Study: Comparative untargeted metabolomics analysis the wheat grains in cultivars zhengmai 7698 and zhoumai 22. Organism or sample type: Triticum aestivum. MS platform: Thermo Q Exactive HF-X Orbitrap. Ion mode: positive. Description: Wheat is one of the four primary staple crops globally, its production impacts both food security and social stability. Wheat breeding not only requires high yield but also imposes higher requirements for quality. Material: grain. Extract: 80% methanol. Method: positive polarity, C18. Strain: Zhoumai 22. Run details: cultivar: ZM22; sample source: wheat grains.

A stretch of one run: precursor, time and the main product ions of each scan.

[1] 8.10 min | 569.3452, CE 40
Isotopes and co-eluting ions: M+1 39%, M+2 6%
**s (> 30 %)** 569.3450
**m (5–30 %)** 300.9640
**w (≤ 5 %)** 64.9776,78.9854,90.9770,517.7319,564.6035

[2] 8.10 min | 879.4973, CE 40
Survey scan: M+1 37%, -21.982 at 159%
**s (> 30 %)** 286.9904,879.4968
**m (5–30 %)** 124.9376,268.9799,283.0196,300.9659,461.2036

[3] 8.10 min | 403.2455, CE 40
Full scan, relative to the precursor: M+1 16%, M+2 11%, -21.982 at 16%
**s (> 30 %)** 90.9771,147.0417,214.0647,214.0901,318.1794
**m (5–30 %)** 55.0551,64.9779,75.9463,86.0970,124.9991,150.0987,204.1123,220.9351,288.9234,300.9723,319.1870,321.2275,334.9131,353.1975,385.1639,385.2699

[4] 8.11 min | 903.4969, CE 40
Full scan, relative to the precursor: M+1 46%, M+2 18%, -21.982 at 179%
**s (> 30 %)** 286.9905,903.4951
**m (5–30 %)** 124.9376,461.2053
**w (≤ 5 %)** 305.0011

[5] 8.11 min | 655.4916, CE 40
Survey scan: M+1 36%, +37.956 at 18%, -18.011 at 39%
**s (> 30 %)** 655.4943
**m (5–30 %)** 300.9477,300.9901
**w (≤ 5 %)** 70.8943,204.0436,235.8121,248.7350,381.8477

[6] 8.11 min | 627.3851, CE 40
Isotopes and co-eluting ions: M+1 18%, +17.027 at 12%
**s (> 30 %)** 627.3876
**m (5–30 %)** 300.9553
**w (≤ 5 %)** 60.9961,298.0931,336.2912

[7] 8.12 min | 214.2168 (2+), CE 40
**s (> 30 %)** 214.2168
**m (5–30 %)** 88.0763
**w (≤ 5 %)** 57.0707,69.0702,71.0861,74.0606,84.9602,95.0492,95.0858,102.0922,102.0986,107.0847,116.1072,141.0006,145.1006,158.0268,158.9281,159.1167,176.9385,186.9576,204.9334,218.3499,221.6396,221.6625,229.6869,232.9277,250.9380,300.9754

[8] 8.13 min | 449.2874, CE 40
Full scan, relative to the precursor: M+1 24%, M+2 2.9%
**s (> 30 %)** 449.2856
**w (≤ 5 %)** 83.0108,111.0419,127.0369,171.0630,199.0945,215.0888,337.1632

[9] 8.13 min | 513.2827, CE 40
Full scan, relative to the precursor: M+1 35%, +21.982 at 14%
**s (> 30 %)** 513.2753
**m (5–30 %)** 113.0576,211.0574,300.9613
**w (≤ 5 %)** 54.0402,56.0390,57.0294,57.0324,57.9686,90.9771,255.9758,295.8671,311.0735,469.3233,485.8133

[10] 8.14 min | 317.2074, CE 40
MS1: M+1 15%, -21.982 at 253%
**s (> 30 %)** 317.2070
**w (≤ 5 %)** 214.3770,214.4034,300.9816

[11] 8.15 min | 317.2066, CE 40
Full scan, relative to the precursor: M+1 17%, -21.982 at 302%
**s (> 30 %)** 317.2065
**w (≤ 5 %)** 300.9761

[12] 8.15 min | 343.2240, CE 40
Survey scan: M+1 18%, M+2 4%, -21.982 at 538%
**s (> 30 %)** 343.2220
**m (5–30 %)** 56.9656,293.1788,311.1894,329.2001
**w (≤ 5 %)** 181.0505,240.2327,284.2672,312.1935,325.2108,330.2046

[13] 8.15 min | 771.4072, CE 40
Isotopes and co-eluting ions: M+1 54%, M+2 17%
**s (> 30 %)** 771.4052
**m (5–30 %)** 163.1117,195.0039,300.9678
**w (≤ 5 %)** 55.9668,83.0495,107.0488,147.0803,258.1252

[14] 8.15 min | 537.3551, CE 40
**s (> 30 %)** 477.3336
**m (5–30 %)** 282.2781,300.9792,478.3374

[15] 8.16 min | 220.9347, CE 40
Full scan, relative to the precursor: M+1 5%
**s (> 30 %)** 58.0659,90.9771

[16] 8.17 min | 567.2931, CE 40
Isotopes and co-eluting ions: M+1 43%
**s (> 30 %)** 90.9771,226.9516,567.2908
**m (5–30 %)** 62.9824,158.9642,215.2500,362.9247
**w (≤ 5 %)** 63.0297,63.0338,249.9292,294.9387,300.9567,499.2018

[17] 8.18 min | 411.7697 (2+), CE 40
**s (> 30 %)** 86.0969,319.1946,321.2097,337.2048,339.2205,343.2217,502.3294,504.3439
**m (5–30 %)** 67.0550,71.0737,81.0703,83.0860,95.0861,109.1013,125.0000,163.0154,184.0737,198.9685,214.7439,320.1978,322.2134,338.2089,340.2240,351.2215,353.2366,379.1769,503.3306,505.3491

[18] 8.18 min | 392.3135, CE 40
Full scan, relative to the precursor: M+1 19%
**s (> 30 %)** 392.3137
**m (5–30 %)** 216.9002
**w (≤ 5 %)** 64.9781,84.9605,90.9775,93.0701,216.9271,217.8945,250.1787,300.9723,324.8939

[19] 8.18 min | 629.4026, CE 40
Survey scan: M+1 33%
**s (> 30 %)** 629.3969
**m (5–30 %)** 203.0533,216.0851,216.1119,300.9515
**w (≤ 5 %)** 67.0546,69.9309,69.9347,81.0858,90.9769,288.9208,300.9872,359.2176

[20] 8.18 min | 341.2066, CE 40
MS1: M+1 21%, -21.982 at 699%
**s (> 30 %)** 341.2060
**w (≤ 5 %)** 57.0705,80.9482,90.9773,283.2626,300.9517,309.1744,310.1699,313.2242,323.1937,327.1848

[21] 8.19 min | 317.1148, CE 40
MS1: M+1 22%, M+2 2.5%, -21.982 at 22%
**s (> 30 %)** 317.1145
**w (≤ 5 %)** 300.9583

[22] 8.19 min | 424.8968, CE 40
**s (> 30 %)** 90.9771,220.9347,288.9221
**m (5–30 %)** 165.0911,289.1739
**w (≤ 5 %)** 81.0703,95.0857

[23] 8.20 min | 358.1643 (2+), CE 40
**s (> 30 %)** 358.1640
**m (5–30 %)** 67.0549,93.0703,131.0016,147.0308,149.0122,277.1381,293.0546
**w (≤ 5 %)** 55.0549,69.0706,73.0291,79.0548,81.0705,95.0860,97.0289,98.9757,112.9913,156.0359,158.9966,182.0334,191.0227,196.1122,215.3102,219.0526,228.0576,277.6396,311.0642,317.1789

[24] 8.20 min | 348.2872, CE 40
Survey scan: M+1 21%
**s (> 30 %)** 348.2873
**w (≤ 5 %)** 216.5410,302.2457,317.1151

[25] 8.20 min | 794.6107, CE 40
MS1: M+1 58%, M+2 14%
**s (> 30 %)** 794.6161
**m (5–30 %)** 300.9657
**w (≤ 5 %)** 57.0708,69.8927,163.1076,184.0741,198.9753,315.3333,471.7407,484.3284,677.9916,732.8275

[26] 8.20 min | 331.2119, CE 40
**s (> 30 %)** 169.0348,185.0299,235.1178,317.1964
**m (5–30 %)** 64.9782,135.0291,151.0241,153.0041,153.0402,167.0190,194.9366,217.0810,217.1086,262.9228,299.1855,318.1984
**w (≤ 5 %)** 251.1139,300.9757

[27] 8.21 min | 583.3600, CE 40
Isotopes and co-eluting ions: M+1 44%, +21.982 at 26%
**s (> 30 %)** 583.3600
**m (5–30 %)** 215.1201
**w (≤ 5 %)** 84.1211,90.9774,159.9085,285.1302,300.9566

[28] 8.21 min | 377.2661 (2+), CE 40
**s (> 30 %)** 57.0706,71.0862,85.1017,111.0444
**m (5–30 %)** 216.6372,377.2668

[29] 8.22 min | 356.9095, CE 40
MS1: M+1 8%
**s (> 30 %)** 90.9771,220.9346,288.9221
**m (5–30 %)** 62.9824,73.0474,91.0577,287.0068,289.1756,300.9460,311.1891,320.2573,321.2592
**w (≤ 5 %)** 81.0704,300.9878,319.2247

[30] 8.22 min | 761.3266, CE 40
**s (> 30 %)** 184.0734
**m (5–30 %)** 86.0970,125.0000,185.0770,213.9194

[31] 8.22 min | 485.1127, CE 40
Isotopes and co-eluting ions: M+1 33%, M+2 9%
**s (> 30 %)** 485.1129
**m (5–30 %)** 214.0790
**w (≤ 5 %)** 53.8994,53.9024,53.9269,82.9449,90.9771,99.0854,115.9678,158.9121,167.1664,183.9452,214.0566,288.9229,300.9392,300.9804,327.0750,355.1438,442.4840,453.3690,467.7030,478.3237

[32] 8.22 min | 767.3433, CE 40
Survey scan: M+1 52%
**s (> 30 %)** 113.0922,289.1028,300.9382,300.9855,688.4227,737.7338

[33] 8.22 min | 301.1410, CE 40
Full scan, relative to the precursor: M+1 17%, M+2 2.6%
**s (> 30 %)** 301.1408
**w (≤ 5 %)** 245.0788

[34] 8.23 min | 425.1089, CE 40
**s (> 30 %)** 90.9771,220.9347,288.9223,425.1087
**m (5–30 %)** 62.9825,289.1751
**w (≤ 5 %)** 95.0856,300.9756

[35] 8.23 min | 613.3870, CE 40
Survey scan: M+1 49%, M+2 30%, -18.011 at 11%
**s (> 30 %)** 613.3834
**m (5–30 %)** 202.1706,217.0467,300.9482,301.0052,520.4351,539.1550

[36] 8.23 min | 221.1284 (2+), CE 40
**s (> 30 %)** 90.9771,221.1287
**m (5–30 %)** 58.0659

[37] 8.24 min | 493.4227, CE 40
**s (> 30 %)** 90.9771,288.9221,493.4226
**m (5–30 %)** 217.0210,220.9346
**w (≤ 5 %)** 185.0427,216.9951,288.8851,300.9728,356.9102,461.2913

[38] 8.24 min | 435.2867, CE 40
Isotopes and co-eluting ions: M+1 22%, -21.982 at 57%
**s (> 30 %)** 435.2854
**m (5–30 %)** 71.9908,90.9769,184.0743,214.2665,300.9488,385.2175,403.1769
**w (≤ 5 %)** 77.8819,81.9461,214.1989,230.7995,300.9903

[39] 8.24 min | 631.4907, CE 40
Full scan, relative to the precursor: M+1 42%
**s (> 30 %)** 631.4927
**w (≤ 5 %)** 81.0704,155.1341,300.9418,300.9768,312.3015,319.2246,324.0001,327.0728,393.8462,468.4643,512.0355

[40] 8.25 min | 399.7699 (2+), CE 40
**s (> 30 %)** 86.0970,216.8405,321.2107,339.2204,353.1978,478.3294
**m (5–30 %)** 56.9655,81.0703,95.0860,124.9998,149.0235,150.0268,163.0155,184.0737,300.9550,313.2042,319.1918,320.1976,322.2134,335.1913,337.2046,338.2066,340.2235,354.2017,371.2093,377.1387,478.2558,479.3316

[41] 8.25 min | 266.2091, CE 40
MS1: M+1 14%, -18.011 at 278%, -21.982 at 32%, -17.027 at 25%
**s (> 30 %)** 266.2086
**m (5–30 %)** 81.0702
**w (≤ 5 %)** 57.0701,84.9603,104.1077

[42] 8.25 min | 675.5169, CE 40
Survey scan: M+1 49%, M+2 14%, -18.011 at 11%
**s (> 30 %)** 675.5264
**m (5–30 %)** 300.9711,326.2070,337.2339,513.3026
**w (≤ 5 %)** 60.0721,75.0542,75.0587,123.8586,178.8266,340.2297,448.1434,507.6205

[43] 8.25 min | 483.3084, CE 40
**s (> 30 %)** 80.9482,90.9770,213.8985,213.9380,288.9221,300.9722,325.2144,451.3208,453.3692
**m (5–30 %)** 64.9779,65.0899,96.1308,157.8120,199.1598,213.8662,213.9702,220.9359,278.8941,322.1553

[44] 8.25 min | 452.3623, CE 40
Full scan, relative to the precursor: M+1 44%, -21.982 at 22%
**s (> 30 %)** 452.3638
**w (≤ 5 %)** 55.0547,64.9781,136.9321,137.8994,154.9424,165.8551,172.9531,186.0663,188.0441,190.1077,219.7633,223.1325,236.1313,268.0572,300.9605,317.2076,420.2221

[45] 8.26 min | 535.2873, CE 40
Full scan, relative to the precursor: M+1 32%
**s (> 30 %)** 535.2832
**m (5–30 %)** 64.9781,194.9351,216.0270,216.0537,262.9224
**w (≤ 5 %)** 72.8775,90.9765,92.0137,135.0387,300.9568,330.9083,398.8943,445.1938,475.3129,501.4658,507.2281,511.6008

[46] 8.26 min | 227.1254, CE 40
**s (> 30 %)** 90.9770
**m (5–30 %)** 158.9642,227.1259

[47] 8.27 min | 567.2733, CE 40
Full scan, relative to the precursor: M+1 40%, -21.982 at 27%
**s (> 30 %)** 90.9771,226.9514,567.2763
**m (5–30 %)** 158.9640,214.2456,214.2716,300.9585,362.9261
**w (≤ 5 %)** 63.0282,63.0315,294.9377,437.1947,549.2647

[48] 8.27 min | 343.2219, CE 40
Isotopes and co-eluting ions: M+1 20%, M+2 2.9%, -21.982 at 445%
**s (> 30 %)** 343.2218
**w (≤ 5 %)** 62.9824,300.9627,311.1888,325.2126

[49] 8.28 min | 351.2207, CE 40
**s (> 30 %)** 319.1926,337.2047
**m (5–30 %)** 56.9656,90.9771,110.9756,128.9859,282.9051,320.1965,338.2086
**w (≤ 5 %)** 220.9337,333.2387

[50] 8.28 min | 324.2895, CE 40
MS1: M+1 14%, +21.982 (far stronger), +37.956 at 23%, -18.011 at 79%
**s (> 30 %)** 67.0549,81.0704,95.0859,307.2632,324.2878
**m (5–30 %)** 55.0549,57.0707,62.0607,64.9780,69.0705,71.0860,83.0859,93.0703,97.1012,107.0859,109.1018,121.1010,123.1166,133.1011,135.1165,137.1323,141.1274,153.1278,176.1073,256.9053,293.1780,308.2654,311.1915

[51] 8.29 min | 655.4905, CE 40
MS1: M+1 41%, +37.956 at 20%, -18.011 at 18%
**s (> 30 %)** 655.4924
**m (5–30 %)** 213.9302,300.9795
**w (≤ 5 %)** 138.0120,210.1700,566.5146
